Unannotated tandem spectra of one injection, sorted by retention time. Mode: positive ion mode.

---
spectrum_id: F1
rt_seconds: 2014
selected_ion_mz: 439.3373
MZ: [439.339, 437.311, 98.055, 355.278, 112.131, 308.227, 422.461, 258.001, 432.346, 366.280, 419.335, 99.017, 278.733, 399.068, 300.176, 266.326, 401.281, 420.351]
intensity: [100, 8, 2, 2, 2, 2, 2, 2, 2, 2, 1, 1, 1, 1, 1, 1, 1, 1]

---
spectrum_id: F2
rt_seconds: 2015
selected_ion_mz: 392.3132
MZ: [108.046, 122.058, 392.313, 297.228, 109.047, 120.085, 123.062, 320.288, 126.055, 149.024, 55.001, 127.049, 390.237, 282.178, 361.174, 346.151, 165.034, 390.701]
intensity: [100, 25, 24, 22, 21, 18, 15, 14, 14, 14, 12, 11, 10, 9, 8, 6, 5, 4]

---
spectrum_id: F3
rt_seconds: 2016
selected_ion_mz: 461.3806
MZ: [445.373, 459.367, 145.096, 133.096, 102.119, 347.158, 360.278, 443.369, 309.215, 337.299, 411.307, 292.171, 312.302, 286.155, 150.061, 372.941, 417.263, 432.355]
intensity: [100, 51, 40, 34, 32, 29, 28, 25, 25, 23, 23, 21, 21, 20, 18, 18, 18, 18]

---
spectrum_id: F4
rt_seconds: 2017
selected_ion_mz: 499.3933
MZ: [499.391, 497.369, 102.122, 496.448, 283.165, 461.156, 406.214, 461.389, 101.064, 343.311, 115.965, 493.586, 480.371, 404.375, 360.205, 460.101, 480.300, 497.608]
intensity: [100, 11, 4, 3, 3, 3, 3, 3, 2, 2, 2, 2, 2, 2, 2, 2, 1, 1]

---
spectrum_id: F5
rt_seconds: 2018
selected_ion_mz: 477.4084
MZ: [311.294, 315.281, 312.297, 285.255, 475.090, 475.364, 449.278, 281.200, 309.178, 87.044, 400.264, 399.254, 371.228, 462.261, 141.060, 272.200, 475.707, 365.200]
intensity: [100, 63, 44, 40, 29, 28, 26, 25, 25, 23, 23, 21, 20, 20, 18, 18, 18, 18]

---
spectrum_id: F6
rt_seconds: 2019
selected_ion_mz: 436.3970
MZ: [329.303, 419.360, 285.272, 117.088, 434.377, 106.084, 110.056, 296.228, 113.126, 256.237, 417.369, 325.215, 411.705, 309.235, 133.077, 380.296, 292.208, 383.317]
intensity: [100, 98, 75, 51, 37, 27, 26, 25, 23, 23, 23, 20, 19, 18, 17, 17, 16, 16]

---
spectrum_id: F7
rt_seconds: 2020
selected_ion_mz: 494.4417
MZ: [343.318, 283.251, 285.289, 283.169, 492.453, 477.423, 303.269, 441.792, 286.280, 121.102, 130.054, 478.411, 133.072, 100.071, 301.276, 379.288, 476.465, 175.834]
intensity: [100, 88, 80, 75, 58, 50, 43, 36, 36, 35, 33, 32, 30, 28, 26, 26, 25, 24]

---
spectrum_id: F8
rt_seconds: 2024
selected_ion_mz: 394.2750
MZ: [394.280, 126.039, 108.048, 301.217, 392.343, 98.000, 113.018, 281.164, 299.289, 109.040, 297.251, 375.365, 296.288, 105.065, 378.331, 376.350, 322.262, 342.716]
intensity: [100, 46, 15, 13, 12, 9, 9, 9, 8, 7, 7, 7, 7, 6, 6, 5, 5, 5]

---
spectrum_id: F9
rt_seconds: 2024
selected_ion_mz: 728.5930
MZ: [728.587, 711.553, 329.311, 712.562, 726.543, 287.250, 459.283, 285.276, 519.410, 109.102, 505.377, 330.300, 506.350, 373.329, 465.352, 133.073, 300.196, 95.083]
intensity: [100, 20, 13, 11, 10, 8, 8, 7, 6, 5, 5, 5, 5, 5, 4, 4, 4, 4]

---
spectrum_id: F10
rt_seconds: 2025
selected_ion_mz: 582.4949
MZ: [582.492, 301.275, 302.274, 299.286, 580.569, 359.307, 319.286, 563.432, 371.242, 287.256, 260.208, 315.293, 579.689, 97.091, 360.344, 316.309, 159.111, 565.454]
intensity: [100, 41, 17, 8, 8, 7, 6, 5, 5, 5, 4, 4, 4, 4, 4, 4, 4, 3]

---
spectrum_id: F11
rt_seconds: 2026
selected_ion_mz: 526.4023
MZ: [523.601, 327.199, 91.049, 508.455, 328.208, 509.396, 391.325, 313.309, 523.469, 524.624, 102.057, 507.433, 524.854, 375.294, 313.186, 428.416, 130.149, 264.275]
intensity: [100, 82, 58, 42, 41, 33, 31, 30, 25, 25, 24, 24, 23, 22, 21, 21, 20, 19]

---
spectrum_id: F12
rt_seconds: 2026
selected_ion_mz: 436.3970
MZ: [329.306, 436.395, 271.263, 419.385, 330.307, 272.281, 308.225, 421.388, 97.099, 285.264, 393.295, 131.116, 256.229, 281.211, 295.132, 387.327, 434.365, 284.274]
intensity: [100, 56, 31, 31, 30, 23, 15, 15, 14, 12, 11, 11, 11, 10, 10, 9, 9, 9]

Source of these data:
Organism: Bacillus subtilis
Acquired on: micrOTOF-Q II
Material: bacterial culture extract
Extract: ethyl acetate
Insecticidal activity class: C
Medium: A1 liquid medium
Method: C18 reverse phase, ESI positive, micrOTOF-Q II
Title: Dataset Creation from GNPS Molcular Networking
